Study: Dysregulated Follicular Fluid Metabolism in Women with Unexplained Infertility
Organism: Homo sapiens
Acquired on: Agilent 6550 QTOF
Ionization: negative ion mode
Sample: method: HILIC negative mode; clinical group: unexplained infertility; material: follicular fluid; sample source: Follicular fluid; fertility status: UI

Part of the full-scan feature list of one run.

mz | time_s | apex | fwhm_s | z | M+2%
439.0025 | 706 | 2.5e2 | 12 | - | -
282.9912 | 707 | 1.1e3 | 25 | - | -
161.8426 | 707 | 6.0e2 | 35 | - | -
395.0134 | 707 | 5.4e2 | 17 | - | -
150.9968 | 707 | 4.1e2 | 10 | - | -
115.0396 | 707 | 4.1e2 | 6 | - | -
119.0283 | 707 | 3.7e2 | 17 | - | -
196.8760 | 707 | 3.5e2 | 13 | - | -
300.0122 | 707 | 2.9e2 | 9 | - | -
153.0178 | 708 | 8.1e2 | 88 | - | -
144.0446 | 708 | 5.2e2 | 17 | - | -
371.1004 | 708 | 4.4e2 | 6 | - | -
243.9891 | 708 | 4.1e2 | 12 | - | -
215.0554 | 709 | 1.1e3 | 64 | - | -
317.0031 | 709 | 8.8e2 | 9 | - | -
270.9791 | 709 | 8.7e2 | 25 | - | -
347.0023 | 709 | 7.8e2 | 8 | - | -
421.0104 | 709 | 4.2e2 | 13 | - | -
251.0931 | 709 | 3.5e2 | 13 | - | -
187.1323 | 711 | 7.9e2 | 24 | - | -
312.9888 | 711 | 7.9e2 | 11 | - | -
206.0788 | 711 | 4.6e2 | 17 | - | -
346.0909 | 711 | 4.4e2 | 27 | - | -
383.1997 | 711 | 4.4e2 | 37 | - | -
418.0702 | 714 | 1.1e3 | 10 | - | -
292.9865 | 714 | 1.1e3 | 18 | - | -
296.9992 | 714 | 8.3e2 | 10 | - | -
397.0155 | 714 | 8.1e2 | 22 | - | -
369.0399 | 714 | 6.9e2 | 12 | - | -
342.9894 | 714 | 5.8e2 | 15 | - | -
565.3335 | 714 | 3.8e2 | 31 | - | -
371.0949 | 714 | 3.6e2 | 6 | - | -
208.9401 | 714 | 3.2e2 | 10 | - | -
285.0385 | 715 | 1.0e3 | 39 | - | -
279.0005 | 715 | 8.9e2 | 26 | - | -
156.8652 | 715 | 5.2e2 | 21 | - | -
222.8385 | 715 | 4.6e2 | 9 | - | -
122.0243 | 715 | 4.5e2 | 10 | - | -
443.0077 | 715 | 4.5e2 | 18 | - | -
393.0062 | 715 | 4.1e2 | 17 | - | -
151.0416 | 715 | 3.1e2 | 22 | - | -
260.9913 | 716 | 8.9e2 | 9 | - | -
166.8325 | 716 | 6.2e2 | 27 | - | -
200.8039 | 716 | 6.0e2 | 58 | - | -
385.0058 | 716 | 5.9e2 | 22 | - | -
147.0288 | 716 | 4.0e2 | 19 | - | -
234.0025 | 716 | 3.7e2 | 11 | - | -
146.9873 | 717 | 1.1e3 | 98 | - | -
278.9944 | 717 | 9.1e2 | 11 | - | -
313.0113 | 717 | 6.9e2 | 13 | - | -
123.0078 | 717 | 6.2e2 | 30 | - | -
138.9989 | 717 | 5.7e2 | 19 | - | -
243.9909 | 717 | 4.1e2 | 20 | - | -
233.0655 | 718 | 9.9e2 | 48 | - | -
234.9891 | 718 | 8.5e2 | 24 | - | -
429.0181 | 718 | 6.6e2 | 13 | - | -
371.9069 | 718 | 4.3e2 | 27 | - | -
206.9946 | 719 | 1.1e3 | 12 | - | -
167.0198 | 719 | 9.2e2 | 52 | - | -
411.2021 | 719 | 6.4e2 | 21 | - | -
389.0033 | 719 | 5.3e2 | 7 | - | -
138.8603 | 719 | 4.5e2 | 21 | - | -
423.0123 | 721 | 4.6e2 | 13 | - | -
203.0540 | 721 | 4.4e2 | 31 | - | -
453.0162 | 721 | 4.3e2 | 16 | - | -
171.0663 | 721 | 4.3e2 | 31 | - | -
254.0456 | 723 | 6.6e2 | 74 | - | -
283.1880 | 723 | 6.6e2 | 10 | - | -
432.3191 | 723 | 5.5e2 | 18 | - | -
250.0415 | 723 | 5.1e2 | 14 | - | -
342.0075 | 723 | 3.7e2 | 28 | - | -
193.9897 | 723 | 3.6e2 | 20 | - | -
270.9832 | 726 | 1.0e3 | 19 | - | -
238.9958 | 726 | 9.7e2 | 24 | - | -
282.0415 | 726 | 8.2e2 | 54 | - | -
142.0849 | 726 | 7.7e2 | 23 | - | -
205.9928 | 726 | 5.6e2 | 36 | - | -
210.9973 | 727 | 1.1e3 | 17 | - | -
245.0035 | 727 | 1.1e3 | 12 | - | -
530.3004 | 727 | 1.1e3 | 36 | 1 | 51
142.0873 | 727 | 1.1e3 | 15 | - | -
338.9984 | 727 | 9.7e2 | 19 | - | -
196.8109 | 727 | 7.3e2 | 38 | - | -
433.0663 | 727 | 6.8e2 | 39 | - | -
361.0126 | 727 | 5.4e2 | 13 | - | -
150.9994 | 727 | 4.5e2 | 14 | - | -
250.9931 | 728 | 1.1e3 | 39 | - | -
298.9900 | 728 | 9.5e2 | 19 | - | -
115.0014 | 728 | 4.7e2 | 27 | - | -
285.2074 | 728 | 4.7e2 | 25 | - | -
137.8898 | 728 | 4.0e2 | 15 | - | -
333.0018 | 729 | 1.1e3 | 16 | - | -
413.0083 | 729 | 5.1e2 | 16 | - | -
179.0339 | 729 | 4.0e2 | 8 | - | -
119.0154 | 729 | 3.6e2 | 12 | - | -
283.1913 | 730 | 7.0e2 | 23 | - | -
170.0164 | 730 | 5.8e2 | 28 | - | -
217.0285 | 730 | 4.3e2 | 19 | - | -
345.1563 | 730 | 4.0e2 | 11 | - | -
311.2228 | 730 | 4.0e2 | 9 | - | -
479.3045 | 730 | 2.6e2 | 13 | - | -
645.2403 | 731 | 9.7e2 | 138 | - | -
274.0526 | 731 | 8.0e2 | 19 | - | -
542.3345 | 731 | 7.6e2 | 34 | - | -
171.0187 | 731 | 7.5e2 | 84 | - | -
157.0123 | 731 | 6.7e2 | 32 | - | -
187.9412 | 731 | 2.8e2 | 5 | - | -
260.9915 | 732 | 8.8e2 | 22 | - | -
123.0072 | 732 | 7.0e2 | 39 | - | -
385.0114 | 732 | 6.8e2 | 10 | - | -
467.2916 | 732 | 5.8e2 | 11 | - | -
248.0599 | 732 | 5.2e2 | 10 | - | -
126.0262 | 732 | 4.6e2 | 16 | - | -
421.0129 | 732 | 4.3e2 | 18 | - | -
141.0180 | 732 | 3.4e2 | 9 | - | -
181.0495 | 732 | 3.4e2 | 15 | - | -
289.0057 | 733 | 9.4e2 | 13 | - | -
324.9955 | 733 | 8.6e2 | 10 | - | -
255.2317 | 733 | 8.5e2 | 130 | - | -
421.0061 | 733 | 6.5e2 | 10 | - | -
415.0163 | 733 | 6.4e2 | 29 | - | -
445.0065 | 733 | 4.4e2 | 10 | - | -
447.3475 | 733 | 3.2e2 | 13 | - | -
246.0620 | 733 | 2.9e2 | 11 | - | -
373.0170 | 736 | 9.7e2 | 15 | - | -
296.9931 | 736 | 9.6e2 | 14 | - | -
177.9030 | 736 | 3.8e2 | 35 | - | -
348.2250 | 737 | 8.8e2 | 48 | - | -
302.9869 | 737 | 8.6e2 | 16 | - | -
145.0116 | 737 | 7.2e2 | 9 | - | -
395.0124 | 737 | 5.7e2 | 22 | - | -
135.0062 | 737 | 5.5e2 | 26 | - | -
110.9736 | 737 | 5.0e2 | 16 | - | -
429.0085 | 737 | 5.0e2 | 10 | - | -
392.9975 | 737 | 4.8e2 | 11 | - | -
148.9877 | 737 | 4.4e2 | 12 | - | -
295.1887 | 737 | 4.1e2 | 16 | - | -
137.8912 | 737 | 4.1e2 | 9 | - | -
567.3464 | 737 | 3.2e2 | 8 | - | -
477.0022 | 737 | 2.8e2 | 9 | - | -
292.9854 | 738 | 1.1e3 | 26 | - | -
272.9976 | 738 | 1.0e3 | 25 | - | -
353.0076 | 738 | 9.5e2 | 30 | - | -
167.0154 | 738 | 6.8e2 | 19 | - | -
419.0155 | 738 | 6.6e2 | 13 | - | -
156.9897 | 738 | 5.7e2 | 9 | - | -
144.0448 | 738 | 4.5e2 | 11 | - | -
391.0895 | 738 | 3.8e2 | 14 | - | -
276.0493 | 738 | 3.4e2 | 15 | - | -
354.9886 | 739 | 9.0e2 | 7 | - | -
353.0003 | 739 | 9.0e2 | 7 | - | -
128.0103 | 739 | 8.9e2 | 52 | - | -
365.0045 | 739 | 8.9e2 | 19 | - | -
121.0268 | 739 | 8.3e2 | 9 | - | -
379.0095 | 739 | 7.5e2 | 24 | - | -
248.0415 | 739 | 7.4e2 | 5 | - | -
373.9042 | 739 | 5.2e2 | 29 | - | -
277.0850 | 739 | 3.8e2 | 7 | - | -
265.0087 | 741 | 8.6e2 | 13 | - | -
466.3085 | 741 | 5.1e2 | 13 | - | -
635.0578 | 741 | 4.2e2 | 11 | - | -
371.0089 | 742 | 9.9e2 | 19 | - | -
238.9912 | 742 | 8.3e2 | 18 | - | -
114.0549 | 742 | 7.8e2 | 19 | - | -
254.0429 | 742 | 7.6e2 | 21 | - | -
342.9928 | 742 | 7.2e2 | 17 | - | -
297.2082 | 742 | 6.4e2 | 15 | - | -
480.2323 | 742 | 5.7e2 | 14 | - | -
437.0015 | 742 | 4.0e2 | 10 | - | -
443.0156 | 742 | 3.9e2 | 42 | - | -
258.1324 | 743 | 1.1e3 | 17 | - | -
321.0072 | 743 | 1.1e3 | 12 | - | -
181.0081 | 743 | 9.5e2 | 14 | - | -
128.0356 | 743 | 9.1e2 | 64 | - | -
389.0103 | 743 | 7.9e2 | 12 | - | -
525.2930 | 743 | 7.5e2 | 40 | - | -
307.1904 | 743 | 6.9e2 | 42 | - | -
130.0868 | 743 | 4.7e2 | 23 | - | -
100.0115 | 743 | 3.9e2 | 14 | - | -
156.1022 | 744 | 1.1e3 | 17 | - | -
293.1741 | 744 | 9.7e2 | 12 | - | -
182.0812 | 744 | 8.5e2 | 31 | - | -
313.0004 | 744 | 8.4e2 | 38 | - | -
273.1081 | 744 | 6.7e2 | 15 | - | -
313.1649 | 744 | 4.9e2 | 19 | - | -
156.8649 | 744 | 4.6e2 | 30 | - | -
234.0050 | 744 | 4.4e2 | 11 | - | -
451.0141 | 744 | 3.8e2 | 8 | - | -
322.9973 | 745 | 1.1e3 | 19 | - | -
216.0811 | 745 | 1.1e3 | 10 | - | -
401.0032 | 745 | 1.0e3 | 71 | - | -
343.9940 | 745 | 7.5e2 | 90 | - | -
333.0569 | 745 | 7.5e2 | 23 | - | -
220.8422 | 745 | 5.8e2 | 13 | - | -
347.0901 | 745 | 5.4e2 | 32 | - | -
463.3419 | 745 | 4.5e2 | 16 | - | -
343.0232 | 745 | 4.2e2 | 17 | - | -
567.3503 | 745 | 4.0e2 | 23 | - | -
151.8740 | 745 | 3.2e2 | 12 | - | -
337.2049 | 745 | 2.9e2 | 11 | - | -
361.0038 | 748 | 6.6e2 | 16 | - | -
463.3078 | 748 | 3.7e2 | 16 | - | -
268.9942 | 749 | 1.1e3 | 14 | - | -
250.9992 | 749 | 1.0e3 | 15 | - | -
309.1747 | 749 | 7.9e2 | 17 | - | -
431.0126 | 749 | 6.2e2 | 40 | - | -
405.0029 | 749 | 5.4e2 | 17 | - | -
446.2927 | 749 | 4.8e2 | 22 | - | -
425.0214 | 749 | 4.5e2 | 15 | - | -
205.0340 | 749 | 4.2e2 | 9 | - | -
359.0988 | 751 | 7.2e2 | 11 | - | -
153.0180 | 751 | 7.2e2 | 19 | - | -
403.0145 | 751 | 7.0e2 | 11 | - | -
159.0298 | 751 | 5.4e2 | 17 | - | -
427.0178 | 751 | 5.2e2 | 11 | - | -
351.1261 | 751 | 4.5e2 | 29 | - | -
481.0146 | 751 | 3.7e2 | 11 | - | -
122.0230 | 751 | 3.2e2 | 10 | - | -
272.9933 | 752 | 1.1e3 | 13 | - | -
185.0021 | 752 | 6.8e2 | 73 | - | -
139.0018 | 752 | 6.3e2 | 52 | - | -
363.0011 | 752 | 6.1e2 | 7 | - | -
161.0023 | 752 | 5.8e2 | 45 | - | -
297.2046 | 752 | 5.4e2 | 11 | - | -
348.9965 | 753 | 9.7e2 | 15 | - | -
540.2526 | 753 | 7.3e2 | 7 | - | -
326.0632 | 753 | 7.0e2 | 24 | - | -
497.2759 | 753 | 4.1e2 | 33 | - | -
229.0094 | 755 | 1.1e3 | 14 | - | -
297.0011 | 755 | 1.0e3 | 14 | - | -
238.9961 | 755 | 8.4e2 | 16 | - | -
415.0194 | 755 | 7.6e2 | 13 | - | -
104.9961 | 755 | 6.4e2 | 84 | - | -
151.0419 | 755 | 4.2e2 | 11 | - | -
171.0651 | 755 | 3.9e2 | 14 | - | -
300.0140 | 755 | 3.3e2 | 6 | - | -
189.0377 | 755 | 3.1e2 | 13 | - | -
154.8678 | 756 | 8.3e2 | 42 | - | -
354.9867 | 756 | 7.8e2 | 19 | - | -
361.0094 | 756 | 6.7e2 | 34 | - | -
115.0390 | 756 | 5.2e2 | 15 | - | -
234.9878 | 757 | 9.2e2 | 20 | - | -
403.0024 | 757 | 5.8e2 | 8 | - | -
331.1738 | 757 | 5.6e2 | 10 | - | -
389.0771 | 757 | 5.4e2 | 93 | - | -
481.3124 | 757 | 5.1e2 | 13 | - | -
299.2239 | 757 | 4.5e2 | 11 | - | -
326.1865 | 759 | 1.0e3 | 45 | - | -
208.9884 | 759 | 9.6e2 | 29 | - | -
190.0121 | 759 | 7.4e2 | 36 | - | -
517.3894 | 759 | 6.2e2 | 119 | - | -
157.0132 | 759 | 6.2e2 | 20 | - | -
330.9187 | 759 | 5.7e2 | 30 | - | -
313.1656 | 759 | 4.9e2 | 17 | - | -
449.3083 | 759 | 4.9e2 | 12 | - | -
110.0263 | 759 | 4.6e2 | 18 | - | -
202.9516 | 759 | 3.5e2 | 8 | - | -
437.3261 | 759 | 3.0e2 | 7 | - | -
146.9878 | 760 | 9.6e2 | 29 | - | -
539.2494 | 760 | 9.5e2 | 33 | - | -
541.2636 | 760 | 9.3e2 | 47 | 1 | -
399.0100 | 760 | 8.8e2 | 19 | - | -
263.0844 | 760 | 6.7e2 | 41 | - | -
453.3222 | 760 | 6.3e2 | 60 | - | -
355.0031 | 760 | 6.1e2 | 10 | - | -
261.8127 | 760 | 5.9e2 | 68 | - | -
188.0554 | 760 | 5.8e2 | 16 | - | -
256.8218 | 760 | 5.6e2 | 52 | - | -
327.1819 | 760 | 4.9e2 | 30 | - | -
125.0040 | 760 | 4.7e2 | 6 | - | -
479.3371 | 760 | 4.6e2 | 56 | - | -
243.9922 | 760 | 4.4e2 | 15 | - | -
404.1283 | 760 | 3.6e2 | 26 | - | -
375.0890 | 760 | 2.9e2 | 17 | - | -
324.9916 | 761 | 9.7e2 | 15 | - | -
233.0654 | 761 | 9.6e2 | 62 | - | -
435.0826 | 761 | 8.4e2 | 49 | - | -
115.0004 | 761 | 6.4e2 | 31 | - | -
418.9989 | 761 | 5.5e2 | 19 | - | -
327.1458 | 761 | 4.6e2 | 12 | - | -
391.0932 | 761 | 3.9e2 | 20 | - | -
258.9925 | 762 | 1.1e3 | 19 | - | -
241.0087 | 762 | 7.9e2 | 27 | - | -
343.0011 | 762 | 7.8e2 | 62 | - | -
379.0088 | 762 | 6.3e2 | 13 | - | -
329.0900 | 762 | 5.4e2 | 13 | - | -
407.2809 | 762 | 4.6e2 | 39 | - | -
416.1252 | 762 | 3.6e2 | 14 | - | -
555.2843 | 762 | 3.0e2 | 16 | - | -
336.9915 | 763 | 9.6e2 | 9 | - | -
283.2634 | 763 | 8.9e2 | 102 | - | -
358.9916 | 763 | 7.5e2 | 18 | - | -
261.0875 | 763 | 7.4e2 | 30 | - | -
282.0366 | 763 | 7.3e2 | 34 | - | -
146.0237 | 763 | 7.2e2 | 47 | - | -
291.0913 | 763 | 6.0e2 | 17 | - | -
134.0241 | 763 | 3.4e2 | 12 | - | -
286.9959 | 766 | 1.1e3 | 27 | - | -
294.9999 | 766 | 9.0e2 | 15 | - | -
145.0118 | 766 | 8.7e2 | 33 | - | -
121.0283 | 766 | 7.5e2 | 71 | - | -
413.0130 | 766 | 6.1e2 | 21 | - | -
245.0425 | 766 | 6.0e2 | 34 | - | -
285.2061 | 766 | 5.3e2 | 47 | - | -
100.9456 | 766 | 5.2e2 | 29 | - | -
177.9049 | 766 | 4.6e2 | 20 | - | -
163.8380 | 766 | 4.0e2 | 13 | - | -
302.9899 | 768 | 1.1e3 | 20 | - | -
371.0141 | 768 | 9.0e2 | 15 | - | -
274.0527 | 768 | 7.1e2 | 17 | - | -
397.0167 | 768 | 5.8e2 | 8 | - | -
385.0041 | 769 | 7.3e2 | 17 | - | -
234.0041 | 769 | 5.8e2 | 12 | - | -
135.0054 | 769 | 5.6e2 | 16 | - | -
409.0155 | 769 | 5.1e2 | 15 | - | -
445.0655 | 769 | 5.1e2 | 10 | - | -
374.9905 | 769 | 5.1e2 | 13 | - | -
335.0361 | 769 | 4.7e2 | 18 | - | -
170.0168 | 769 | 4.4e2 | 27 | - | -
172.0978 | 769 | 4.1e2 | 11 | - | -
222.9991 | 771 | 1.1e3 | 44 | - | -
340.9991 | 771 | 9.8e2 | 60 | - | -
389.0044 | 771 | 9.4e2 | 25 | - | -
433.0662 | 771 | 8.5e2 | 37 | - | -
481.3524 | 771 | 8.3e2 | 46 | - | -
166.8327 | 771 | 7.6e2 | 32 | - | -
377.0009 | 771 | 5.7e2 | 15 | - | -
359.0978 | 771 | 5.1e2 | 10 | - | -
256.8187 | 771 | 4.8e2 | 11 | - | -
196.8090 | 771 | 4.7e2 | 44 | - | -
421.0578 | 771 | 3.4e2 | 16 | - | -
439.3417 | 771 | 3.0e2 | 10 | - | -
265.0096 | 772 | 1.0e3 | 17 | - | -
272.9952 | 772 | 9.7e2 | 12 | - | -
177.0395 | 772 | 9.3e2 | 39 | - | -
321.0061 | 772 | 9.0e2 | 17 | - | -
165.0180 | 772 | 8.7e2 | 37 | - | -
415.0134 | 772 | 6.3e2 | 43 | - | -
421.0090 | 772 | 5.3e2 | 11 | - | -
240.0935 | 772 | 5.2e2 | 12 | - | -
440.9973 | 772 | 4.0e2 | 18 | - | -
181.8372 | 772 | 3.3e2 | 12 | - | -
310.9938 | 773 | 8.6e2 | 22 | - | -
137.0228 | 773 | 8.4e2 | 45 | - | -
176.0428 | 773 | 8.0e2 | 81 | - | -
399.0012 | 773 | 7.2e2 | 35 | - | -
156.9924 | 773 | 5.7e2 | 34 | - | -
430.9950 | 773 | 4.6e2 | 14 | - | -
122.0240 | 773 | 4.1e2 | 12 | - | -
483.3689 | 773 | 3.5e2 | 17 | - | -
278.9973 | 774 | 8.8e2 | 17 | - | -
312.2258 | 774 | 8.7e2 | 47 | - | -
465.0161 | 774 | 6.0e2 | 21 | - | -
119.9458 | 774 | 5.3e2 | 26 | - | -
114.9988 | 774 | 4.9e2 | 21 | - | -
276.9354 | 774 | 4.5e2 | 15 | - | -
437.3266 | 774 | 4.3e2 | 23 | - | -
325.2388 | 774 | 3.6e2 | 26 | - | -
301.0012 | 775 | 1.1e3 | 10 | - | -
467.3713 | 775 | 1.0e3 | 56 | - | -
347.0019 | 775 | 9.4e2 | 28 | - | -
157.8623 | 775 | 7.2e2 | 30 | - | -
377.0092 | 775 | 7.1e2 | 15 | - | -
405.0075 | 775 | 7.0e2 | 28 | - | -
298.1562 | 775 | 6.3e2 | 18 | - | -
347.0904 | 775 | 6.1e2 | 9 | - | -
110.9746 | 775 | 5.9e2 | 49 | - | -
419.0061 | 775 | 5.8e2 | 29 | - | -
446.2916 | 775 | 5.1e2 | 35 | - | -
179.8414 | 775 | 5.0e2 | 14 | - | -
138.0187 | 775 | 4.4e2 | 27 | - | -
519.4049 | 775 | 3.8e2 | 44 | - | -
210.9736 | 778 | 8.4e2 | 8 | - | -
365.0091 | 778 | 7.8e2 | 16 | - | -
144.9912 | 778 | 6.6e2 | 44 | - | -
115.0024 | 778 | 4.3e2 | 14 | - | -
373.9004 | 778 | 3.9e2 | 34 | - | -
471.0134 | 778 | 2.8e2 | 13 | - | -
370.1204 | 779 | 6.4e2 | 12 | - | -
403.0054 | 779 | 6.1e2 | 13 | - | -
149.0051 | 779 | 5.4e2 | 12 | - | -
348.9989 | 780 | 9.8e2 | 18 | - | -
308.9934 | 780 | 8.6e2 | 11 | - | -
180.0668 | 780 | 8.4e2 | 12 | - | -
336.9965 | 780 | 8.2e2 | 13 | - | -
346.0908 | 780 | 6.4e2 | 55 | - | -
449.3104 | 780 | 6.1e2 | 20 | - | -
271.0198 | 780 | 4.8e2 | 11 | - | -
157.0104 | 780 | 4.2e2 | 19 | - | -
234.9891 | 781 | 1.1e3 | 8 | - | -
435.0807 | 781 | 8.5e2 | 26 | - | -
329.0016 | 781 | 8.1e2 | 20 | - | -
251.0358 | 781 | 7.0e2 | 65 | - | -
195.9048 | 781 | 4.5e2 | 12 | - | -
345.1537 | 781 | 4.1e2 | 11 | - | -
416.1253 | 781 | 3.4e2 | 22 | - | -
217.8491 | 783 | 8.2e2 | 83 | - | -
310.9908 | 783 | 7.6e2 | 20 | - | -
347.0098 | 783 | 7.3e2 | 14 | - | -
123.0079 | 783 | 7.3e2 | 23 | - | -
